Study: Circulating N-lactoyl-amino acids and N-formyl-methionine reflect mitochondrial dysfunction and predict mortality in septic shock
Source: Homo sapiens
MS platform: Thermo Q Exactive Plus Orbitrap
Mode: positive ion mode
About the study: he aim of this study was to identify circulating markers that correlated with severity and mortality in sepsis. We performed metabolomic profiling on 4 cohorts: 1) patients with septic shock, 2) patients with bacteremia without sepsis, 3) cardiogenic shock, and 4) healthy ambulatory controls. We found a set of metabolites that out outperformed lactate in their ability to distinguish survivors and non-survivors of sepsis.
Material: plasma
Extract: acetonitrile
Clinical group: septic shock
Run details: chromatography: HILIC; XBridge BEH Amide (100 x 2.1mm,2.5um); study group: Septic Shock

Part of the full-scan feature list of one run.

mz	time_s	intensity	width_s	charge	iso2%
231.098	395	2.8e5	7	-	-
317.056	395	2.8e5	21	1	-
404.819	395	2.8e5	6	-	-
157.061	395	2.4e5	24	-	-
74.097	395	2.2e5	37	-	-
426.801	395	1.7e5	6	-	-
136.022	395	1.6e5	25	-	-
180.895	395	1.5e5	9	-	-
125.071	395	1.4e5	23	-	-
407.214	395	1.3e5	6	-	-
176.067	395	1.2e5	9	-	-
348.071	395	1.2e5	18	-	-
144.102	395	1.2e5	22	-	-
337.143	395	1.1e5	10	-	-
166.917	395	1.1e5	9	-	-
230.116	395	8.5e4	7	-	-
262.177	395	8.1e4	6	-	-
546.750	395	8.1e4	6	-	-
644.718	395	7.6e4	5	-	-
300.844	395	7.5e4	6	-	-
478.981	395	6.4e4	7	-	-
363.223	395	6.1e4	7	-	-
199.181	395	6.0e4	9	-	-
149.056	395	5.5e4	12	-	-
114.066	396	4.1e5	23	-	-
204.913	396	3.4e5	5	-	-
306.852	396	3.3e5	9	-	-
246.924	396	2.5e5	5	-	-
180.088	396	2.0e5	6	-	-
270.885	396	1.8e5	5	-	-
100.112	396	1.7e5	18	-	-
286.916	396	1.3e5	6	-	-
346.844	396	1.1e5	4	-	-
448.783	396	8.4e4	6	-	-
136.062	396	8.3e4	18	-	-
244.129	396	7.9e4	7	-	-
388.855	396	7.4e4	7	-	-
352.888	396	7.1e4	9	-	-
115.050	396	6.4e4	16	-	-
122.081	397	9.2e5	6	1	-
178.059	397	8.7e5	4	-	-
168.946	397	3.4e5	4	-	-
144.928	397	3.0e5	4	-	-
365.174	397	2.3e5	6	-	-
310.877	397	1.3e5	9	-	-
351.159	398	6.5e5	5	-	-
241.130	398	4.0e5	4	-	-
286.140	398	2.0e5	6	-	-
262.104	398	6.3e4	4	-	-
337.062	400	1.3e6	3	-	-
127.050	400	1.7e5	4	-	-
159.077	401	1.2e6	6	-	-
88.039	401	1.1e6	5	-	-
143.082	401	8.8e5	6	-	-
75.947	401	6.8e5	5	-	-
86.060	401	5.1e5	5	-	-
78.768	401	3.6e5	15	-	-
937.208	401	3.3e5	9	-	-
638.102	401	3.2e5	7	-	-
203.103	401	1.9e5	8	-	-
158.092	401	1.6e5	9	-	-
627.129	402	8.0e5	3	-	-
175.032	402	7.8e5	5	-	-
146.044	402	4.5e5	6	-	-
77.800	402	3.5e5	5	-	-
293.436	402	3.1e5	8	-	-
73.524	402	2.5e5	6	-	-
74.060	402	2.3e5	10	-	-
205.082	402	2.2e5	12	-	-
101.047	402	2.1e5	6	-	-
145.097	402	1.5e5	6	-	-
166.026	403	1.1e6	5	-	-
349.055	403	1.0e6	5	-	-
73.273	403	1.0e6	7	-	-
287.055	403	9.8e5	6	-	-
371.075	403	9.6e5	7	-	-
991.120	403	9.6e5	3	1	-
665.075	403	9.0e5	3	-	-
73.452	403	7.4e5	5	-	-
661.584	403	6.8e5	3	-	-
390.082	403	4.9e5	6	-	-
339.035	403	4.3e5	8	-	-
328.082	403	4.1e5	5	-	-
82.759	403	3.6e5	6	-	-
330.844	403	3.4e5	7	-	-
376.064	403	3.3e5	5	-	-
826.099	403	3.1e5	3	-	-
140.002	403	1.9e5	5	-	-
85.076	403	1.7e5	9	-	-
97.076	403	1.5e5	10	-	-
290.382	404	6.1e5	8	-	-
295.853	404	5.9e5	8	-	-
507.055	404	4.1e5	6	-	-
369.001	404	3.4e5	8	-	-
429.011	404	3.1e5	9	-	-
203.139	404	3.1e5	12	-	-
176.055	404	2.9e5	7	-	-
134.045	404	2.3e5	12	-	-
314.896	404	1.9e5	5	-	-
683.064	405	3.5e5	8	-	-
83.060	405	2.6e5	69	-	-
315.095	407	9.4e5	19	-	-
315.110	407	3.7e5	7	-	-
75.947	407	3.2e5	5	-	-
315.266	407	3.2e5	8	-	-
315.018	407	2.5e5	6	-	-
124.037	407	2.2e5	16	-	-
317.065	407	1.9e5	7	-	-
975.156	407	1.6e5	9	-	-
318.156	407	1.3e5	7	-	-
256.300	407	1.2e5	203	-	-
332.057	408	7.4e5	20	-	-
351.159	408	4.9e5	8	-	-
393.057	408	3.2e5	11	-	-
337.124	408	1.2e5	7	-	-
127.050	408	1.0e5	11	-	-
217.082	408	9.8e4	9	-	-
315.050	409	3.6e5	8	-	-
629.153	409	2.9e5	8	1	-
162.076	409	1.4e5	80	-	-
309.093	409	1.3e5	5	-	-
651.134	409	8.9e4	13	-	-
154.061	409	7.5e4	12	-	-
204.123	409	6.9e4	13	-	-
732.231	409	6.6e4	8	2	-
293.272	409	6.4e4	7	-	-
346.020	410	4.9e5	17	-	-
351.013	410	4.2e5	15	1	13
124.087	410	2.4e5	11	-	-
315.121	410	1.2e5	12	-	-
523.072	410	1.1e5	11	-	-
336.140	410	1.1e5	6	-	-
315.273	410	1.0e5	12	-	-
266.160	410	1.0e5	5	-	-
276.196	410	7.8e4	87	-	-
315.133	410	7.6e4	11	-	-
689.081	410	7.1e4	12	-	-
959.190	410	6.0e4	8	-	-
349.017	411	9.1e5	22	-	-
375.009	411	3.1e5	18	-	-
451.204	411	2.2e5	7	1	-
403.084	411	1.1e5	5	-	-
277.104	411	8.3e4	6	-	-
242.068	411	7.1e4	12	-	-
350.015	411	6.2e4	8	-	-
315.166	411	5.6e4	8	-	-
226.107	411	5.4e4	11	-	-
677.052	411	5.3e4	8	-	-
323.181	412	1.1e6	5	-	-
329.201	412	6.8e5	5	1	-
282.058	412	6.0e5	8	-	-
473.149	412	5.2e5	6	-	-
241.070	412	4.8e5	29	2	-
451.167	412	3.8e5	5	-	-
317.056	412	3.3e5	270	-	-
104.107	412	1.2e5	47	-	-
396.990	412	8.9e4	16	-	-
302.020	412	8.8e4	17	-	-
175.071	412	7.9e4	7	-	-
119.086	412	7.5e4	81	-	-
351.188	412	7.4e4	5	-	-
145.097	412	7.0e4	8	-	-
174.087	412	6.8e4	29	-	-
390.982	412	6.5e4	14	-	-
328.198	412	6.0e4	6	-	-
103.050	412	5.7e4	74	-	-
345.022	412	5.5e4	10	-	-
137.071	412	5.3e4	74	-	-
347.018	414	5.9e5	14	-	-
129.102	414	5.4e5	4	1	-
337.196	414	3.0e5	5	-	-
215.016	414	1.9e5	37	-	-
394.146	414	1.6e5	5	-	-
343.217	414	1.5e5	6	-	-
351.213	414	1.3e5	5	-	-
344.015	414	1.2e5	15	-	-
387.152	414	7.7e4	6	-	-
263.088	414	6.6e4	7	-	-
284.054	414	6.4e4	8	-	-
484.116	414	6.1e4	5	-	-
211.069	414	5.7e4	22	-	-
204.098	414	5.2e4	26	-	-
74.097	415	2.6e5	74	-	-
131.053	415	1.8e5	46	1	-
85.040	415	1.4e5	486	-	-
416.127	415	1.3e5	5	-	-
76.076	415	1.1e5	27	-	-
129.102	416	1.1e6	6	1	-
191.103	416	7.1e5	41	1	-
367.992	416	2.4e5	28	-	-
342.189	416	1.4e5	5	-	-
419.178	416	1.2e5	12	-	-
370.999	416	1.1e5	56	-	-
481.132	416	1.1e5	17	-	-
338.065	416	1.0e5	14	-	-
450.159	416	9.2e4	5	-	-
381.026	416	7.9e4	28	-	-
350.229	416	7.6e4	6	-	-
353.036	416	7.2e4	57	-	-
451.005	416	6.2e4	61	-	-
365.105	416	5.8e4	21	-	-
146.118	416	5.3e4	27	-	-
249.072	416	5.3e4	5	-	-
301.170	417	1.2e6	6	1	-
177.087	417	7.9e5	73	1	-
522.203	417	5.6e5	6	1	-
527.159	417	4.4e5	7	1	-
359.044	417	2.7e5	28	-	-
325.113	417	1.6e5	7	-	-
257.074	417	1.4e5	46	-	-
543.132	417	1.1e5	7	-	-
331.147	417	1.0e5	11	-	-
171.077	417	9.8e4	43	-	-
300.167	417	8.8e4	6	-	-
232.141	417	6.7e4	6	-	-
487.166	417	6.3e4	6	-	-
239.106	417	5.3e4	45	-	-
218.150	418	1.7e5	6	-	-
158.081	418	5.2e4	54	-	-
176.103	420	2.2e5	37	-	-
239.139	420	2.1e5	7	-	-
332.193	420	1.5e5	6	-	-
198.037	421	7.9e4	37	-	-
227.064	421	5.4e4	42	-	-
247.140	422	4.5e5	7	1	-
219.134	422	1.7e5	6	-	-
291.155	423	3.4e5	6	1	-
297.175	423	2.0e5	6	-	-
324.165	423	1.1e5	7	-	-
314.182	423	9.7e4	6	-	-
84.081	423	8.7e4	36	-	-
571.069	423	5.7e4	11	-	-
110.071	424	1.2e6	44	1	-
278.987	424	8.4e5	15	1	12
284.995	424	3.3e5	15	-	-
304.162	424	1.7e5	7	-	-
306.977	424	1.1e5	15	-	-
430.162	424	9.2e4	63	-	-
99.067	424	7.9e4	362	-	-
318.177	424	5.9e4	10	-	-
169.058	426	2.4e5	56	-	-
322.077	426	2.3e5	6	-	-
344.059	426	1.1e5	6	-	-
185.033	426	1.0e5	52	-	-
157.074	426	7.6e4	39	-	-
375.099	426	6.6e4	66	-	-
504.180	427	9.0e4	6	-	-
122.027	427	5.4e4	20	-	-
255.047	428	1.1e5	21	-	-
178.059	428	9.0e4	40	-	-
242.030	428	5.2e4	12	-	-
204.134	429	5.8e5	10	1	-
225.124	429	2.4e5	8	-	-
144.102	429	1.9e5	9	-	-
226.116	429	1.5e5	11	-	-
106.050	429	1.1e5	21	-	-
132.102	429	1.1e5	35	-	-
242.090	429	7.3e4	13	-	-
223.075	431	2.3e5	10	-	-
245.057	431	6.7e4	11	-	-
727.724	431	5.9e4	14	-	-
151.984	431	5.4e4	18	-	-
196.010	432	6.8e5	14	1	9
120.066	432	4.4e5	21	-	-
109.060	432	3.1e5	19	-	-
193.010	432	2.8e5	14	-	-
93.065	432	2.8e5	26	-	-
120.011	432	1.3e5	23	-	-
166.086	432	9.5e4	23	-	-
177.999	432	7.1e4	20	-	-
224.113	432	6.9e4	9	-	-
134.027	432	5.2e4	21	-	-
724.723	433	9.5e5	16	2	-
192.033	433	7.4e5	20	1	-
84.045	433	6.5e5	74	-	-
114.066	433	4.1e5	74	-	-
148.061	433	3.4e5	20	1	14
133.061	433	2.5e5	20	-	-
90.055	433	2.5e5	33	-	-
146.027	433	2.1e5	25	-	-
302.135	433	1.8e5	13	-	-
182.081	433	1.8e5	20	-	-
727.223	433	1.5e5	15	-	-
370.074	433	1.3e5	11	-	-
142.027	433	1.2e5	57	-	-
188.092	433	6.5e4	29	-	-
281.049	433	6.4e4	63	-	-
78.046	433	6.1e4	23	-	-
457.022	433	6.0e4	66	-	-
386.124	433	5.2e4	64	-	-
276.156	434	3.8e5	10	1	-
258.145	434	1.1e5	6	-	-
251.160	434	8.7e4	8	-	-
298.138	434	7.4e4	8	-	-
76.039	434	7.0e4	21	-	-
136.076	434	5.9e4	33	-	-
290.171	438	1.7e5	8	-	-
262.051	440	1.4e5	14	-	-
427.095	440	1.2e5	10	1	-
304.162	441	6.9e5	6	1	-
88.076	441	4.7e5	76	-	-
104.071	441	3.8e5	84	-	-
206.056	441	1.4e5	15	-	-
304.187	441	1.1e5	6	-	-
194.103	441	5.7e4	80	-	-
290.146	442	1.6e5	9	-	-
142.939	442	8.5e4	67	-	-
288.167	442	8.5e4	8	-	-
279.155	443	1.9e5	14	1	-
730.238	443	8.4e4	8	-	-
263.160	443	8.2e4	13	-	-
272.172	443	6.4e4	10	-	-
262.140	447	1.1e5	13	-	-
689.211	451	2.1e5	8	1	-
359.125	451	1.6e5	66	-	-
684.256	451	1.5e5	6	1	-
188.116	452	3.1e5	6	2	-
375.224	452	2.5e5	6	-	-
172.108	452	1.4e5	9	-	-
146.980	452	1.1e5	201	-	-
70.065	452	9.1e4	13	-	-
71.060	452	7.1e4	11	-	-
128.954	453	1.0e6	43	-	-
204.148	453	4.9e5	11	1	-
144.928	453	3.3e5	61	-	-
158.129	453	1.8e5	10	-	-
236.998	453	1.6e5	72	-	-
244.166	453	1.3e5	11	-	-
234.918	453	7.0e4	66	-	-
164.008	453	5.1e4	67	-	-
399.145	455	3.9e5	18	-	-
186.912	455	1.3e5	60	-	-
168.946	455	8.8e4	66	-	-
361.020	455	5.5e4	45	-	-
155.043	455	5.5e4	58	-	-
78.956	455	5.1e4	61	-	-
203.143	456	1.4e5	14	1	23
242.642	460	1.9e5	8	2	-
400.148	460	6.9e4	17	-	-
164.921	461	9.2e4	67	-	-
117.102	465	6.8e4	12	-	-
214.032	466	8.0e4	66	-	-
188.140	468	3.3e5	10	-	-
279.686	468	8.4e4	19	-	-
239.002	472	8.1e4	57	-	-
289.151	472	6.7e4	13	-	-
142.948	475	8.8e5	43	-	-
164.930	475	5.3e5	53	-	-
262.907	475	1.7e5	45	-	-
221.150	475	1.1e5	9	-	-
293.171	475	7.8e4	8	-	-
204.135	475	7.2e4	8	-	-
284.889	475	6.4e4	42	-	-
300.892	475	6.3e4	23	-	-
278.881	475	5.2e4	36	-	-
128.954	477	9.6e5	26	-	-
75.055	477	5.1e5	87	-	-
220.926	477	1.8e5	34	-	-
389.973	477	1.0e5	72	-	-
242.908	477	7.1e4	36	-	-
144.113	478	1.9e5	10	-	-
180.904	478	1.8e5	47	-	-
174.124	478	1.5e5	19	-	-
190.132	478	1.4e5	10	-	-
117.074	479	1.8e5	4	-	-
158.922	479	1.3e5	110	-	-
211.117	479	7.0e4	9	-	-
175.040	480	9.4e4	5	-	-
88.076	482	4.6e5	10	-	-
118.123	482	2.8e5	85	1	-
175.197	482	1.6e5	6	-	-
175.144	482	1.5e5	13	-	-
173.861	482	5.3e4	9	-	-
197.101	483	1.3e6	11	1	-
127.098	483	1.3e6	6	1	-
219.083	483	4.5e5	9	-	-
175.109	483	3.8e5	15	-	-
112.087	483	2.3e5	13	-	-
145.108	483	1.9e5	7	-	-
177.061	483	1.8e5	26	-	-
295.078	483	1.4e5	10	-	-
235.057	483	1.3e5	10	-	-
175.139	483	7.9e4	15	-	-
179.090	483	7.9e4	10	-	-
148.108	483	7.8e4	5	-	-
129.114	483	7.7e4	10	-	-
253.096	483	7.4e4	7	-	-
146.093	483	6.5e4	13	-	-
520.121	483	5.6e4	10	-	-
217.054	483	5.3e4	9	-	-
542.103	483	5.2e4	9	-	-
87.079	483	5.1e4	15	-	-
175.106	484	2.4e5	12	-	-
155.079	484	2.3e5	31	-	-
213.075	484	2.1e5	11	-	-
371.213	484	1.1e5	9	-	-
175.134	484	9.3e4	20	-	-
97.076	484	8.5e4	49	-	-
114.103	484	8.2e4	15	-	-
275.038	484	6.2e4	14	-	-
